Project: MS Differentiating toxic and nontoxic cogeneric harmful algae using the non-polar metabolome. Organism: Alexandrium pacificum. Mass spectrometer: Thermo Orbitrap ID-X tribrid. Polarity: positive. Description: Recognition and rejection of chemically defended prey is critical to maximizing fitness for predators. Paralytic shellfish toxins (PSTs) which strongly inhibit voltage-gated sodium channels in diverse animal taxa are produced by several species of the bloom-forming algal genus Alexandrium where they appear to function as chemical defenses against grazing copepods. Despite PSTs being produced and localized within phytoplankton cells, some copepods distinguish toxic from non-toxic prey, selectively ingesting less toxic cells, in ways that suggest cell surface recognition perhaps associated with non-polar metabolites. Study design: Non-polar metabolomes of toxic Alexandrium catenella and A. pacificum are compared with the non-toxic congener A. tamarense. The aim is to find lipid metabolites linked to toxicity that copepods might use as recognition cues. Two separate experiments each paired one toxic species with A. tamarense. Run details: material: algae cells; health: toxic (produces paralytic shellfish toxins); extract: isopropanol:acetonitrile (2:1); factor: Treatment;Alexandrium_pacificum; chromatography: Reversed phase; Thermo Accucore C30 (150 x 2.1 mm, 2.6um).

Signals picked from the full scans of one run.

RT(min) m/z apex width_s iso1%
0.73 151.035 3.8e6 3 7
0.73 170.066 3.4e6 3 6
0.73 223.989 1.7e6 3 27
0.73 242.000 1.4e6 3 21
0.73 284.047 8.2e5 3 -
0.73 166.086 6.9e5 2 14
0.73 265.016 6.9e5 3 -
0.73 152.036 6.5e5 3 -
0.73 231.971 5.9e5 3 -
0.74 227.139 3.4e6 4 12
0.74 245.113 3.0e6 4 12
0.74 252.144 1.9e6 3 11
0.74 174.149 1.2e6 4 11
0.74 202.180 1.2e6 4 13
0.74 193.089 1.2e6 3 10
0.74 254.987 9.2e5 3 21
0.74 274.018 8.8e5 3 24
0.74 658.411 8.5e5 5 33
0.74 190.056 7.1e5 3 -
0.74 702.438 6.6e5 4 54
0.74 680.425 6.4e5 4 70
0.74 244.958 5.4e5 2 -
0.74 724.451 4.7e5 6 89
0.75 179.074 8.3e5 6 -
0.75 636.398 7.6e5 4 54
0.75 570.359 6.4e5 4 43
0.75 569.314 5.8e5 3 -
0.75 202.042 5.7e5 3 -
0.75 196.008 5.3e5 2 -
0.75 203.062 4.8e5 3 -
0.76 349.183 3.5e6 3 14
0.76 171.044 3.0e6 6 13
0.76 213.091 2.8e6 6 14
0.76 153.034 2.6e6 3 10
0.76 184.032 2.0e6 2 -
0.76 437.236 1.5e6 3 20
0.76 481.262 1.2e6 3 26
0.76 267.014 1.1e6 3 23
0.76 298.012 9.3e5 2 -
0.76 285.025 9.3e5 5 32
0.76 308.041 8.5e5 3 25
0.76 614.385 7.9e5 4 67
0.76 195.061 7.8e5 3 -
0.76 525.288 7.4e5 3 23
0.76 335.002 7.4e5 3 -
0.76 152.071 5.6e5 4 -
0.76 166.065 5.2e5 6 -
0.77 652.411 3.9e6 4 30
0.77 393.210 3.3e6 3 14
0.77 229.054 3.3e6 2 -
0.77 696.438 2.7e6 4 30
0.77 341.037 2.5e6 3 26
0.77 305.157 1.8e6 3 12
0.77 409.183 1.7e6 3 -
0.77 740.464 1.5e6 4 26
0.77 260.113 1.3e6 4 14
0.77 331.008 1.2e6 2 -
0.77 333.005 1.1e6 2 -
0.77 162.112 9.7e5 3 -
0.77 245.067 9.4e5 2 -
0.77 784.490 9.2e5 4 34
0.77 261.131 7.9e5 3 -
0.77 312.109 7.4e5 2 -
0.77 592.372 7.0e5 4 -
0.77 497.236 6.4e5 3 -
0.77 658.913 6.0e5 4 47
0.78 300.202 3.2e6 3 14
0.78 321.137 2.4e6 3 15
0.78 239.149 1.9e6 3 11
0.78 352.066 1.6e6 3 13
0.78 365.157 1.4e6 3 -
0.78 416.285 1.3e6 3 27
0.78 415.254 1.2e6 4 25
0.78 329.134 1.1e6 4 18
0.78 465.046 7.0e5 3 43
0.78 195.123 6.5e5 3 -
0.78 701.494 5.7e5 3 38
0.78 241.079 5.0e5 3 -
0.79 453.845 2.2e6 4 5
0.79 372.259 1.7e6 3 18
0.79 169.111 1.3e6 3 -
0.79 328.233 8.5e5 3 16
0.79 905.680 7.2e5 4 54
0.79 460.312 6.8e5 3 24
0.79 231.048 6.6e5 3 -
0.79 696.538 5.7e5 4 58
0.80 216.123 2.2e6 3 8
0.80 242.139 7.5e5 3 -
0.80 340.259 6.5e5 3 37
0.80 364.101 6.0e5 3 -
0.80 769.492 5.3e5 4 48
0.81 227.175 1.7e6 3 8
0.81 724.570 1.1e6 3 37
0.81 288.144 6.3e5 3 -
0.81 498.401 6.2e5 3 -
0.82 300.181 7.1e5 5 18
0.82 332.170 5.4e5 4 -
0.83 170.066 4.7e5 8 -
0.84 809.523 1.5e6 4 47
0.84 302.196 1.2e6 4 22
0.84 286.201 1.2e6 3 17
0.84 316.212 9.1e5 6 16
0.84 332.207 8.0e5 5 29
0.84 272.186 6.7e5 4 -
0.84 274.165 6.3e5 4 -
0.84 360.202 5.9e5 6 19
0.84 314.196 5.9e5 5 -
0.84 330.191 5.5e5 4 -
0.84 360.238 1.6e6 5 22
0.84 318.191 1.6e6 4 19
0.84 241.143 7.9e5 3 -
0.84 376.233 7.5e5 7 17
0.84 522.364 7.0e5 3 26
0.84 374.217 6.5e5 6 21
0.84 258.170 6.5e5 4 20
0.84 288.181 5.8e5 5 -
0.85 346.222 2.6e6 4 21
0.85 404.264 1.2e6 8 19
0.86 344.207 9.6e5 5 23
0.86 358.222 7.0e5 7 27
0.86 255.159 5.1e5 4 -
0.86 574.359 4.8e5 5 29
0.87 560.343 3.7e6 4 25
0.87 591.426 1.7e6 4 36
0.87 402.249 8.1e5 7 27
0.87 626.463 7.7e5 4 38
0.87 300.217 7.3e5 4 -
0.87 318.227 6.4e5 5 21
0.87 348.238 5.0e5 6 -
0.88 609.436 2.0e6 5 38
0.88 923.555 1.0e6 4 47
0.88 388.233 8.9e5 7 22
0.88 344.243 8.4e5 6 28
0.88 446.275 7.0e5 8 33
0.88 654.494 6.2e5 4 34
0.88 390.249 5.7e5 8 -
0.89 534.327 1.5e6 4 31
0.89 489.269 1.3e6 4 25
0.90 171.149 1.9e6 3 11
0.90 314.233 1.0e6 4 16
0.90 386.254 8.2e5 9 -
0.90 372.238 7.1e5 7 22
0.90 328.212 6.0e5 8 22
0.90 351.180 5.7e5 3 22
0.91 330.228 1.7e6 4 16
0.91 416.264 9.1e5 8 25
0.91 392.264 7.6e5 6 16
0.91 444.296 7.4e5 14 30
0.91 474.306 6.5e5 6 25
0.91 370.259 5.2e5 5 19
0.91 356.243 5.1e5 8 -
0.91 384.274 4.9e5 11 25
0.91 444.259 4.7e5 7 31
0.92 388.269 1.2e6 7 23
0.92 432.296 1.0e6 6 27
0.92 460.290 9.1e5 7 25
0.92 418.280 7.9e5 9 22
0.92 372.274 7.7e5 10 26
0.92 400.269 6.6e5 9 37
0.92 432.259 6.2e5 9 26
0.92 358.259 5.5e5 13 30
0.94 316.248 9.5e5 4 19
0.94 600.411 5.2e5 5 33
0.94 488.322 4.8e5 16 -
0.95 740.494 8.8e5 4 47
0.95 632.400 6.5e5 4 40
0.96 553.262 3.0e6 3 33
0.96 531.280 1.4e6 3 31
0.96 618.385 1.2e6 3 30
0.96 328.248 5.9e5 7 -
0.96 416.301 5.9e5 9 27
0.96 602.334 4.9e5 3 32
0.97 374.254 1.7e6 5 20
0.97 430.280 7.5e5 11 -
0.98 588.374 4.3e6 4 36
0.98 649.467 3.0e6 4 40
0.98 550.335 2.6e6 3 27
0.98 694.525 2.0e6 3 35
0.98 631.457 1.9e6 3 45
0.98 666.494 1.5e6 3 37
0.98 671.449 1.0e6 3 40
0.98 510.342 8.7e5 3 33
0.98 685.444 5.9e5 3 43
0.99 286.238 5.0e5 3 -
1.00 552.353 6.5e5 4 34
1.00 524.322 5.6e5 4 25
1.02 199.181 9.9e5 3 12
1.02 342.264 6.9e5 7 22
1.03 386.290 9.2e5 6 26
1.03 420.296 8.3e5 3 23
1.04 344.243 6.8e5 3 19
1.06 594.364 6.0e5 8 41
1.07 421.317 4.4e6 3 23
1.07 446.311 3.6e6 4 27
1.07 376.259 3.2e6 3 25
1.07 488.358 9.8e5 4 29
1.07 472.327 9.2e5 5 24
1.07 608.329 7.6e5 4 34
1.07 351.217 6.5e5 4 27
1.07 502.374 4.8e5 4 39
1.08 383.243 5.7e5 4 22
1.08 653.387 5.0e5 4 33
1.09 269.295 1.6e6 4 18
1.09 402.285 9.2e5 4 21
1.10 646.437 1.0e6 3 34
1.10 690.464 6.3e5 3 28
1.10 346.222 5.2e5 4 16
1.11 558.385 2.3e6 3 27
1.11 602.411 1.8e6 3 31
1.11 780.526 1.7e6 4 46
1.11 808.557 1.5e6 3 46
1.11 785.481 1.1e6 4 45
1.12 470.332 2.5e6 4 23
1.12 514.359 2.5e6 3 26
1.13 426.306 1.6e6 3 20
1.13 382.280 9.3e5 3 24
1.13 410.311 8.3e5 3 21
1.13 366.285 4.8e5 3 17
1.13 454.338 4.8e5 3 31
1.14 502.316 3.9e6 3 29
1.14 503.312 1.7e6 4 27
1.14 459.249 9.1e5 4 -
1.14 702.494 8.5e5 3 44
1.15 516.332 1.5e6 3 33
1.15 437.193 1.1e6 4 29
1.15 486.266 6.4e5 4 36
1.15 488.301 6.0e5 3 32
1.16 358.295 1.2e6 4 20
1.17 244.264 4.7e5 3 -
1.18 505.225 8.2e5 3 25
1.18 503.227 7.2e5 3 32
1.19 432.251 2.3e6 3 22
1.19 474.298 6.1e5 4 27
1.19 344.243 5.2e5 3 26
1.19 387.193 1.1e6 4 27
1.19 314.269 5.8e5 3 16
1.22 370.295 9.1e5 6 20
1.22 571.432 5.4e5 3 32
1.23 695.325 7.7e5 4 47
1.23 398.290 6.2e5 4 22
1.23 958.552 5.1e5 8 72
1.24 785.481 1.9e6 4 49
1.25 808.557 8.4e5 4 46
1.25 508.327 6.5e5 3 27
1.26 437.193 8.5e5 7 26
1.27 1121.659 1.3e6 4 62
1.27 1138.685 4.9e5 4 60
1.30 358.259 3.8e6 3 22
1.30 309.206 1.7e6 3 16
1.30 414.321 1.5e6 4 24
1.30 400.306 1.3e6 3 21
1.30 281.175 6.8e5 4 17
1.30 313.201 5.0e5 3 19
1.31 349.199 1.3e6 3 19
1.31 1143.640 1.3e6 6 63
1.31 304.285 7.2e5 6 16
1.31 337.237 6.8e5 4 19
1.31 428.337 6.4e5 9 26
1.31 277.180 6.0e5 4 17
1.31 371.254 5.5e5 3 18
1.31 460.327 6.0e5 4 20
1.31 922.589 4.9e5 4 57
1.32 720.417 1.7e6 3 46
1.32 899.513 1.3e6 4 56
1.32 492.353 7.1e5 3 29
1.32 351.253 6.6e5 4 33
1.32 894.558 6.3e5 3 48
1.32 384.311 6.0e5 5 25
1.32 675.359 5.5e5 3 36
1.34 510.343 2.1e6 3 30
1.34 304.300 1.5e6 3 22
1.34 448.327 1.1e6 4 28
1.34 958.552 8.4e5 3 57
1.36 474.343 9.2e5 3 22
1.36 434.290 4.9e5 6 24
1.39 342.300 5.3e5 4 23
1.40 546.294 7.0e5 3 21
1.41 492.353 2.4e6 4 31
1.41 297.326 1.4e6 3 22
1.41 325.237 5.0e5 4 23
1.42 553.385 6.3e5 3 34
1.43 349.237 3.2e6 3 22
1.43 536.358 1.5e6 3 39
1.43 1043.555 1.3e6 3 57
1.43 257.190 1.1e6 3 19
1.43 493.280 1.0e6 4 33
1.43 511.290 9.8e5 3 21
1.43 351.253 4.7e5 3 -
1.44 293.211 8.2e5 4 27
1.44 692.416 7.6e5 4 54
1.44 356.280 7.2e5 4 23
1.44 311.222 5.6e5 3 18
1.44 372.311 5.1e5 6 28
1.45 674.469 6.2e5 3 36
1.46 586.416 1.8e6 3 25
1.46 630.442 1.2e6 3 31
1.46 514.337 5.7e5 3 23
1.47 542.390 1.8e6 3 29
1.48 498.364 1.7e6 3 23
1.48 724.442 5.2e5 5 49
1.49 454.337 8.6e5 3 25
1.49 410.311 7.1e5 4 25
1.49 438.343 4.9e5 3 28
1.50 723.356 7.3e5 4 41
1.51 506.369 5.8e5 3 27
1.52 502.337 1.9e6 3 27
1.52 440.373 1.7e6 3 32
1.52 353.269 1.2e6 4 24
1.52 375.251 9.3e5 3 22
1.52 454.389 6.7e5 4 37
1.52 479.262 6.0e5 3 21
1.52 332.331 5.8e5 3 -
1.53 474.306 1.1e6 3 27
1.53 303.232 9.8e5 3 20
1.53 342.300 4.9e5 4 20
1.54 513.306 1.0e6 4 35
1.54 388.212 6.6e5 3 25
1.55 351.253 4.2e6 3 21
1.55 558.364 3.2e6 3 31
1.55 512.358 2.5e6 4 29
1.55 1047.586 1.1e6 3 63
1.55 400.342 9.6e5 4 29
1.55 267.172 4.2e6 3 11
1.55 354.277 1.3e6 3 26
1.55 368.292 7.9e5 3 18
1.55 259.206 6.5e5 3 22
1.55 348.253 6.2e5 3 19
1.55 312.230 5.9e5 3 -
1.55 303.195 5.7e5 4 28
1.55 211.109 4.9e5 3 -
1.56 996.623 8.5e5 2 47
1.57 484.324 2.2e6 3 23
1.57 646.326 1.1e6 3 38
1.57 400.306 1.0e6 3 24
1.57 907.698 8.1e5 3 57
1.58 929.680 7.5e5 3 45
1.58 517.242 4.7e5 3 33
1.60 332.331 1.6e6 3 26
1.61 316.321 2.3e6 4 23
1.62 454.353 2.0e6 3 24
1.62 384.275 1.7e6 4 22
1.62 468.368 8.7e5 3 27
1.62 389.230 6.8e5 3 25
1.62 349.237 5.4e5 3 20
1.63 584.356 1.0e6 3 39
1.64 358.259 3.5e6 3 19
1.64 363.214 3.4e6 3 21
1.64 385.270 1.3e6 3 -
1.64 414.321 1.1e6 3 19
1.64 249.185 9.7e5 3 16
1.64 295.190 8.9e5 3 17
1.66 444.308 3.0e6 3 24
1.67 421.233 7.6e5 3 21
1.67 301.141 1.6e6 3 16
1.67 205.086 1.4e6 3 17
1.67 324.217 6.0e5 3 25
1.67 748.542 4.9e5 3 39
1.68 279.159 4.3e6 3 16
1.68 354.984 1.4e6 3 -
1.68 704.516 9.3e5 3 34
1.69 660.489 1.7e6 3 43
1.70 616.463 4.0e6 3 28
1.72 1145.722 2.8e6 3 81
1.72 533.366 5.9e5 3 -
1.72 1122.670 5.1e5 3 -
1.73 377.269 1.2e6 3 26
1.73 489.340 1.0e6 3 30
1.73 561.304 9.1e5 4 -
1.73 353.269 6.0e5 6 -
1.73 680.379 5.6e5 2 35
1.74 445.314 2.7e6 3 17
1.74 423.332 2.4e6 2 19
1.74 512.416 1.4e6 3 41
1.74 354.264 9.1e5 3 -
1.74 488.358 7.1e5 3 21
1.74 467.358 5.7e5 2 -
1.75 480.426 6.6e5 3 -
1.75 173.448 4.9e5 6 -
1.76 401.287 4.3e6 3 23
1.76 422.384 2.8e6 3 28
1.76 520.384 2.1e6 3 -
1.76 466.410 1.7e6 3 29
1.76 532.348 1.2e6 3 26
1.76 436.400 7.8e5 3 27
1.76 444.332 5.0e5 4 -
1.77 357.261 3.5e6 3 19
1.77 596.343 1.5e6 3 37
1.78 313.235 1.6e6 3 17
1.78 378.358 9.5e5 3 20
1.78 339.253 2.8e6 3 18
1.78 321.242 2.8e6 3 22
1.78 384.311 2.8e6 3 24
1.78 440.373 7.1e5 3 24
1.78 289.216 4.8e5 3 -
1.79 351.253 1.3e6 4 22
1.79 692.416 1.1e6 7 38
1.79 664.384 5.4e5 10 55
1.80 482.332 9.0e5 3 26
1.80 708.411 5.5e5 5 49
1.80 303.253 4.8e5 3 15
